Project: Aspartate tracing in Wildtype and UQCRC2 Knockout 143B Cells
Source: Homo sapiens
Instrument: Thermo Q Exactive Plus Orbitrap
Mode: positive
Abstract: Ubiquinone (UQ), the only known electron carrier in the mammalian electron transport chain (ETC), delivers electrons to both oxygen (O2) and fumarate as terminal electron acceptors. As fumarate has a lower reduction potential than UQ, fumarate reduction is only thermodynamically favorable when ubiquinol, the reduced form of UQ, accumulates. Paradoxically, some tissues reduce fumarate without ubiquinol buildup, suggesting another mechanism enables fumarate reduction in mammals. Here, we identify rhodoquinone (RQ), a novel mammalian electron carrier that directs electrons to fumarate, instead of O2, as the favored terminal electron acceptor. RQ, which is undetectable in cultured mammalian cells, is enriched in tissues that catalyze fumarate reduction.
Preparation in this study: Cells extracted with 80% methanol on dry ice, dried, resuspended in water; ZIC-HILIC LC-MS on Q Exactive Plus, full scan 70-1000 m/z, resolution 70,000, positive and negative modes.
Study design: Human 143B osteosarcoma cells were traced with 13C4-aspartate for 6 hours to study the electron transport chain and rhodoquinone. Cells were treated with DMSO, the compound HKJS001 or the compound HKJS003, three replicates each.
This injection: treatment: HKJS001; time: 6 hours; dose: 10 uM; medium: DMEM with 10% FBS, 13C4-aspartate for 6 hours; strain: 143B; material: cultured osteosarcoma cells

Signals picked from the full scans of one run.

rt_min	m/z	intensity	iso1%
15.17	311.945	3.0e4	-
15.17	211.096	2.6e4	-
15.19	316.284	3.8e4	-
15.19	101.071	3.2e4	-
15.19	187.144	2.7e4	-
15.19	164.930	2.6e4	-
15.19	236.164	2.5e4	-
15.21	255.195	4.3e4	-
15.21	216.123	4.0e4	-
15.21	91.095	2.9e4	-
15.21	335.279	2.7e4	-
15.24	171.157	5.2e4	-
15.24	358.233	4.0e4	-
15.24	199.133	3.7e4	-
15.24	206.190	3.2e4	-
15.26	227.154	3.3e4	-
15.26	202.122	3.2e4	-
15.26	119.060	2.4e4	-
15.26	196.133	2.3e4	-
15.29	173.156	4.0e4	-
15.29	227.200	3.9e4	-
15.29	139.086	3.8e4	-
15.29	237.184	3.7e4	-
15.29	110.097	3.4e4	-
15.34	274.216	3.7e4	-
15.34	185.128	3.5e4	-
15.34	169.122	3.4e4	-
15.36	171.101	5.3e4	-
15.36	177.091	4.0e4	-
15.36	134.099	3.5e4	-
15.36	144.927	3.4e4	-
15.38	90.080	2.9e4	-
15.41	171.143	5.7e4	-
15.41	280.096	4.2e4	-
15.41	187.107	3.4e4	-
15.41	336.310	2.6e4	-
15.41	85.076	2.4e4	-
15.43	243.185	6.0e4	-
15.43	99.092	3.8e4	-
15.43	164.930	3.0e4	-
15.43	210.112	3.0e4	-
15.46	165.102	3.5e4	-
15.46	388.253	3.3e4	-
15.46	155.118	2.7e4	-
15.46	105.034	2.4e4	-
15.48	212.086	9.6e4	-
15.48	269.247	3.3e4	-
15.48	164.070	2.9e4	-
15.51	145.097	3.8e4	-
15.51	226.216	3.0e4	-
15.51	205.004	3.0e4	-
15.51	300.216	2.9e4	-
15.51	227.164	2.9e4	-
15.51	287.240	2.6e4	-
15.51	159.149	2.5e4	-
15.53	124.041	1.3e5	-
15.53	157.097	3.8e4	-
15.53	214.180	3.7e4	-
15.53	206.117	3.4e4	-
15.53	352.305	3.3e4	-
15.53	153.102	3.0e4	-
15.53	164.128	2.9e4	-
15.53	74.091	2.8e4	-
15.56	282.279	4.3e4	-
15.56	185.082	4.2e4	-
15.56	173.074	3.6e4	-
15.58	101.071	4.1e4	-
15.58	213.148	3.7e4	-
15.58	211.133	3.4e4	-
15.58	212.081	3.2e4	-
15.58	201.123	3.1e4	-
15.58	221.117	2.7e4	-
15.58	225.138	2.6e4	-
15.60	123.117	4.3e4	-
15.60	178.086	3.8e4	-
15.60	198.128	3.8e4	-
15.60	138.102	3.6e4	-
15.60	208.169	3.0e4	-
15.60	103.087	2.8e4	-
15.60	111.117	2.7e4	-
15.63	265.216	2.7e4	-
15.65	182.154	3.4e4	-
15.65	91.095	3.4e4	-
15.65	198.149	3.3e4	-
15.68	243.185	4.0e4	-
15.68	280.096	3.5e4	-
15.68	364.226	3.0e4	-
15.68	198.112	3.0e4	-
15.68	214.159	2.7e4	-
15.68	255.195	2.7e4	-
15.70	160.133	2.8e4	-
15.70	127.123	2.6e4	-
15.73	316.284	3.8e4	-
15.73	120.972	3.1e4	-
15.75	74.100	3.3e4	-
15.75	155.118	3.0e4	-
15.75	374.324	3.0e4	-
15.75	283.226	2.9e4	-
15.77	184.133	4.4e4	-
15.77	299.258	3.6e4	-
15.77	207.138	3.3e4	-
15.77	325.220	3.2e4	-
15.77	313.933	3.1e4	-
15.77	193.159	2.8e4	-
15.80	352.305	3.7e4	-
15.80	309.094	3.3e4	-
15.80	280.104	3.2e4	-
15.80	167.118	2.6e4	-
15.82	148.060	3.6e4	-
15.85	147.113	3.3e4	-
15.85	175.111	3.1e4	-
15.85	237.185	3.0e4	-
15.87	122.096	3.9e4	-
15.87	123.051	3.8e4	-
15.87	185.082	3.8e4	-
15.90	220.169	3.4e4	-
15.90	229.143	2.4e4	-
15.92	171.101	5.6e4	-
15.92	300.216	2.8e4	-
15.94	429.278	3.9e4	-
15.94	115.075	2.9e4	-
15.94	153.102	2.7e4	-
15.97	171.156	6.7e4	-
15.97	123.060	4.1e4	-
15.97	342.300	2.9e4	-
15.99	255.195	2.9e4	-
16.02	161.980	3.5e4	-
16.02	269.247	3.5e4	-
16.02	219.174	2.8e4	-
16.02	759.220	2.7e4	-
16.04	212.128	4.4e4	-
16.04	140.004	3.9e4	-
16.04	197.117	3.7e4	-
16.04	164.070	3.1e4	-
16.04	265.216	2.9e4	-
16.04	100.040	2.7e4	-
16.04	299.258	2.4e4	-
16.07	183.138	3.9e4	-
16.07	178.086	3.8e4	-
16.09	90.080	3.8e4	-
16.11	173.074	3.2e4	-
16.11	288.253	2.8e4	-
16.11	166.046	2.8e4	-
16.11	470.420	2.4e4	-
16.16	211.096	3.3e4	-
16.16	145.097	3.3e4	-
16.16	79.055	2.9e4	-
16.16	126.066	2.8e4	-
16.19	171.157	5.9e4	-
16.19	181.086	3.6e4	-
16.19	146.154	3.4e4	-
16.19	270.242	2.8e4	-
16.21	233.190	3.3e4	-
16.21	173.155	3.1e4	-
16.21	206.117	3.0e4	-
16.21	252.144	2.7e4	-
16.24	358.233	4.2e4	-
16.24	134.117	3.7e4	-
16.24	164.128	3.1e4	-
16.26	364.226	3.2e4	-
16.28	126.128	3.7e4	-
16.28	294.206	2.7e4	-
16.31	138.102	3.1e4	-
16.33	203.993	3.0e4	-
16.33	115.075	2.7e4	-
16.33	173.156	2.6e4	-
16.36	282.279	3.1e4	-
